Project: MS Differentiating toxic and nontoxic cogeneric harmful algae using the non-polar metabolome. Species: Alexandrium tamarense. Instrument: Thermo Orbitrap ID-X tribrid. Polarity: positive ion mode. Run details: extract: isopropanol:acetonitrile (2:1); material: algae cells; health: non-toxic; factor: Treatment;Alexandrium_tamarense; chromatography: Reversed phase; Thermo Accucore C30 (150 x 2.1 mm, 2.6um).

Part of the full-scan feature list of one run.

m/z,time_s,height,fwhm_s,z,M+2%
659.392,146,4.2e5,3,1,-
250.178,146,4.1e5,4,-,-
643.436,146,1.5e6,3,1,-
760.536,146,1.4e6,4,1,-
625.425,146,1.1e6,4,1,-
228.196,146,1.1e6,5,-,-
686.541,146,1.1e6,3,1,-
956.646,146,9.4e5,4,1,-
582.458,146,9.4e5,3,1,-
812.588,146,8.1e5,5,1,-
384.347,146,8.0e5,12,-,-
628.195,146,7.2e5,3,-,-
990.579,146,6.4e5,4,-,-
835.497,146,6.2e5,6,1,-
565.404,146,5.8e5,3,-,-
714.605,146,5.8e5,6,1,-
852.508,146,5.5e5,2,-,-
878.578,146,4.7e5,6,-,-
740.552,146,4.7e5,6,1,-
244.191,146,4.5e5,9,-,-
643.397,146,4.4e5,10,-,-
606.468,146,3.8e5,2,-,-
369.298,146,3.7e5,3,-,-
932.601,147,2.3e6,3,1,33
778.502,147,1.8e6,3,1,28
347.316,147,9.9e5,3,-,-
364.342,147,8.2e5,3,-,-
638.442,147,4.8e5,8,1,-
173.133,147,3.8e5,2,-,-
543.387,147,3.6e5,3,-,-
226.180,147,3.4e5,4,-,-
937.557,148,1.8e6,3,1,29
774.552,148,1.7e6,3,1,16
798.573,148,1.5e6,4,1,-
538.431,148,7.8e5,3,-,-
960.633,148,6.7e5,3,1,-
882.586,148,6.3e5,4,1,-
608.473,148,6.0e5,4,1,-
829.542,148,4.0e5,4,-,-
641.381,148,4.0e5,3,1,-
636.426,148,3.5e5,3,-,-
430.353,148,3.3e5,3,-,-
778.526,148,2.3e6,3,1,-
642.515,148,1.5e6,3,1,-
406.217,148,1.3e6,23,-,-
696.526,148,7.8e5,6,1,-
728.425,148,7.1e5,3,1,-
494.405,148,6.3e5,3,-,-
798.479,148,6.3e5,3,1,-
900.620,148,5.1e5,2,1,-
681.434,148,4.1e5,4,1,-
926.635,149,2.4e6,3,1,-
598.489,149,1.6e6,3,1,-
746.521,149,1.6e6,4,1,-
866.578,149,1.4e6,3,1,14
742.526,149,1.2e6,3,1,11
978.667,149,1.0e6,3,1,25
432.388,149,7.4e5,8,-,-
868.630,149,5.3e5,3,-,-
635.489,149,5.0e5,3,2,-
719.450,149,3.5e5,4,-,-
902.395,149,1.8e6,3,1,-
930.426,149,1.3e6,3,1,21
918.630,149,6.5e5,3,1,-
704.510,149,5.3e5,3,1,-
986.488,149,5.1e5,3,1,-
564.447,149,4.0e5,4,-,-
554.463,150,2.1e6,3,1,-
844.437,150,1.1e6,3,1,-
972.473,150,8.1e5,4,1,18
885.368,150,5.1e5,3,1,-
715.460,150,5.0e5,3,-,-
713.462,150,4.7e5,3,-,-
688.494,150,4.2e5,5,1,-
844.594,150,1.3e6,8,1,-
770.557,150,3.9e5,3,-,-
810.549,150,3.7e5,6,-,-
520.421,150,3.6e5,4,-,-
566.463,150,3.4e5,3,-,-
660.463,150,3.3e5,4,-,-
431.384,151,2.9e6,8,-,-
862.604,151,1.8e6,9,-,-
652.500,151,8.4e5,7,1,-
473.431,151,7.4e5,8,-,-
429.405,151,4.9e5,7,1,-
487.447,151,3.9e5,7,-,-
510.436,151,2.0e6,3,1,-
756.541,151,1.7e6,3,1,13
784.476,151,6.6e5,3,1,-
666.473,151,4.6e5,5,1,-
346.310,151,3.8e5,2,-,-
752.510,151,3.8e5,3,1,-
714.471,151,3.6e5,3,1,-
861.567,151,3.3e5,4,-,-
430.364,151,3.3e5,7,-,-
749.439,151,3.2e5,3,-,-
964.651,152,2.2e6,3,1,22
854.614,152,1.3e6,3,1,18
868.570,152,8.2e5,8,-,-
762.552,152,4.6e5,6,1,-
836.544,152,4.6e5,8,1,41
866.614,152,3.6e5,3,1,-
526.410,152,3.5e5,3,1,-
860.625,152,7.3e5,4,1,-
802.510,152,7.3e5,4,-,-
780.541,152,6.6e5,3,1,-
950.635,152,5.3e5,4,1,-
788.610,152,4.1e5,3,-,-
716.510,152,3.6e5,6,-,-
728.510,153,2.5e6,3,1,10
466.410,153,1.7e6,3,1,-
962.648,153,1.2e6,3,1,-
917.591,153,6.7e5,4,1,-
790.583,153,4.0e5,7,1,-
807.466,153,3.9e5,3,-,-
471.366,153,3.4e5,4,-,-
744.584,153,3.3e5,2,-,-
934.617,154,8.2e5,4,1,27
882.609,154,8.0e5,4,1,13
841.579,154,4.0e5,4,-,-
522.436,154,4.0e5,3,-,-
714.446,154,2.2e6,3,1,-
312.326,154,1.8e6,4,1,-
891.559,154,5.3e5,3,-,-
386.327,154,3.5e5,3,-,-
926.635,155,2.9e6,4,1,16
422.384,155,1.2e6,3,1,-
700.455,155,8.0e5,3,1,36
834.609,155,7.9e5,4,1,25
850.604,155,4.5e5,6,1,-
924.557,155,4.1e5,9,1,-
405.357,155,4.0e5,3,-,-
702.494,155,3.7e5,3,1,-
652.478,155,3.5e5,3,1,-
840.620,155,3.4e5,3,-,-
974.584,155,1.3e6,3,1,-
802.477,155,1.2e6,3,1,-
584.418,155,1.1e6,7,1,-
1004.719,155,7.2e5,3,1,31
898.641,155,5.4e5,3,1,-
833.481,155,4.6e5,4,1,-
902.578,155,4.1e5,4,1,-
427.339,155,3.4e5,3,-,-
934.553,155,3.2e5,4,1,-
834.600,156,1.5e6,4,1,14
1875.071,156,1.3e6,3,1,77
972.549,156,6.2e5,3,1,-
954.517,156,5.7e5,3,-,-
396.326,156,5.1e5,3,-,-
1880.026,156,5.1e5,3,1,64
605.420,156,4.1e5,3,1,-
640.457,156,3.9e5,8,1,-
311.237,156,3.8e5,4,-,-
725.521,156,3.6e5,5,1,-
806.578,156,3.4e5,3,-,-
1030.646,156,3.2e5,2,-,-
766.526,156,1.8e6,3,1,11
852.599,156,1.6e6,3,1,21
776.568,156,1.3e6,7,1,-
578.406,156,1.1e6,3,1,-
378.358,156,6.0e5,3,1,-
546.437,156,5.8e5,3,1,-
361.331,156,5.1e5,4,-,-
802.547,156,4.3e5,5,1,-
664.478,156,4.0e5,4,1,-
706.526,156,3.6e5,4,1,-
656.531,156,3.4e5,2,-,-
806.557,157,2.6e6,3,1,14
828.547,157,1.2e6,3,1,-
678.494,157,6.0e5,4,1,-
703.508,157,5.9e5,3,2,-
850.529,157,5.2e5,3,-,-
780.598,157,3.9e5,4,-,-
683.450,157,3.3e5,4,-,-
436.342,157,2.1e6,3,1,-
478.389,157,1.2e6,3,1,-
826.604,157,1.1e6,4,1,20
478.410,157,9.6e5,3,1,-
896.555,157,6.8e5,4,1,-
912.620,157,5.4e5,6,1,-
643.436,157,4.1e5,8,-,-
415.342,157,3.8e5,4,-,-
910.571,157,3.7e5,8,1,-
654.515,157,3.5e5,3,-,-
386.410,157,3.5e5,2,-,-
767.509,157,3.4e5,3,1,75
990.666,157,3.2e5,3,-,-
363.335,158,1.5e6,2,1,-
413.266,158,1.4e6,3,1,-
455.334,158,1.2e6,3,1,-
416.373,158,7.6e5,2,-,-
385.390,158,7.1e5,3,1,-
342.350,158,6.4e5,3,-,-
753.612,158,6.4e5,2,-,-
848.513,158,6.2e5,4,1,-
492.405,158,5.4e5,4,1,-
681.495,158,4.4e5,3,2,-
414.442,158,4.4e5,3,-,-
450.379,158,4.3e5,3,-,-
826.531,158,4.0e5,4,-,-
